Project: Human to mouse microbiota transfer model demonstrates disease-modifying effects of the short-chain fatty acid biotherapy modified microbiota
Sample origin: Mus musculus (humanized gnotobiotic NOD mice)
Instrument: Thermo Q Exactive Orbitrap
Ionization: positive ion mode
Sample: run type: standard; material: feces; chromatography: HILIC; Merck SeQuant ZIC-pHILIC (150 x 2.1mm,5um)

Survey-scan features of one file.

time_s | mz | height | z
214 | 368.227 | 1.2e6 | -
215 | 165.128 | 1.4e6 | -
216 | 416.215 | 8.2e6 | -
217 | 243.160 | 2.4e6 | 1
217 | 119.086 | 2.2e6 | -
218 | 223.064 | 1.2e7 | -
218 | 280.264 | 2.8e6 | -
218 | 224.064 | 1.9e6 | -
218 | 197.154 | 1.3e6 | -
219 | 219.175 | 9.0e5 | -
220 | 263.149 | 2.6e7 | 1
220 | 280.176 | 1.4e7 | 1
220 | 149.024 | 6.4e6 | 1
220 | 264.254 | 3.9e6 | -
220 | 245.231 | 1.1e6 | -
220 | 277.129 | 9.8e5 | -
220 | 291.217 | 9.5e5 | -
220 | 256.264 | 9.1e5 | -
220 | 348.127 | 8.0e5 | -
221 | 191.180 | 1.1e7 | -
221 | 153.128 | 6.7e6 | -
221 | 247.227 | 5.8e6 | 1
221 | 223.097 | 3.9e6 | 1
221 | 151.149 | 1.7e6 | -
221 | 159.066 | 1.4e6 | -
221 | 249.170 | 1.4e6 | -
221 | 225.060 | 1.3e6 | -
221 | 456.191 | 1.1e6 | -
221 | 177.055 | 4.3e6 | -
221 | 308.134 | 3.6e6 | 1
221 | 173.081 | 2.5e6 | -
221 | 387.181 | 1.5e6 | -
221 | 383.092 | 1.1e6 | -
221 | 278.248 | 1.0e6 | -
222 | 308.244 | 9.3e5 | 1
223 | 192.183 | 1.6e6 | -
223 | 208.207 | 8.5e5 | -
223 | 249.206 | 7.8e5 | -
224 | 209.191 | 1.5e7 | 1
224 | 244.228 | 7.9e6 | -
224 | 135.117 | 4.9e6 | -
224 | 109.101 | 1.4e6 | -
224 | 236.113 | 1.4e6 | -
224 | 149.133 | 8.1e5 | -
224 | 107.086 | 7.7e5 | -
225 | 455.187 | 3.2e6 | -
225 | 245.175 | 1.7e6 | -
225 | 276.217 | 1.7e6 | 1
225 | 227.165 | 9.7e5 | -
225 | 288.254 | 8.3e5 | -
226 | 191.128 | 1.5e6 | -
226 | 255.160 | 1.2e6 | -
226 | 404.207 | 1.2e6 | -
226 | 250.202 | 8.6e5 | 1
227 | 272.186 | 1.8e6 | 1
228 | 233.175 | 2.5e6 | 1
228 | 151.112 | 9.7e5 | -
228 | 125.096 | 7.8e5 | -
229 | 121.101 | 1.0e6 | -
230 | 191.166 | 1.4e6 | -
230 | 163.076 | 9.3e5 | -
231 | 482.294 | 2.2e6 | 1
232 | 500.305 | 1.5e7 | 1
232 | 517.332 | 1.5e7 | 1
232 | 158.154 | 4.4e6 | 1
232 | 183.079 | 1.7e6 | -
232 | 123.117 | 8.2e5 | -
232 | 522.287 | 4.0e6 | 1
232 | 464.283 | 2.3e6 | 1
232 | 169.123 | 8.3e5 | -
233 | 316.212 | 1.1e7 | 1
233 | 200.201 | 1.1e6 | -
234 | 188.129 | 1.4e6 | -
234 | 207.197 | 1.0e6 | -
235 | 228.196 | 1.3e7 | 1
235 | 544.269 | 1.8e6 | 1
235 | 240.139 | 1.6e6 | -
235 | 519.333 | 1.3e6 | -
235 | 502.307 | 1.1e6 | 1
235 | 152.100 | 9.2e5 | -
236 | 234.078 | 2.1e6 | 1
236 | 207.139 | 2.0e6 | -
236 | 207.127 | 1.8e6 | -
236 | 175.097 | 1.4e6 | -
236 | 207.186 | 1.3e6 | 1
236 | 101.096 | 9.2e5 | -
236 | 224.149 | 8.6e5 | -
236 | 211.170 | 8.1e5 | -
237 | 269.100 | 2.9e6 | -
237 | 89.060 | 2.8e6 | -
238 | 207.160 | 2.4e8 | 1
238 | 224.186 | 1.2e8 | 1
238 | 151.097 | 1.5e7 | -
238 | 133.086 | 5.4e6 | 1
238 | 229.142 | 1.4e6 | -
238 | 203.129 | 1.2e6 | -
238 | 239.128 | 1.1e6 | -
239 | 145.123 | 3.6e6 | 1
239 | 172.170 | 3.2e6 | 1
239 | 153.091 | 1.5e6 | -
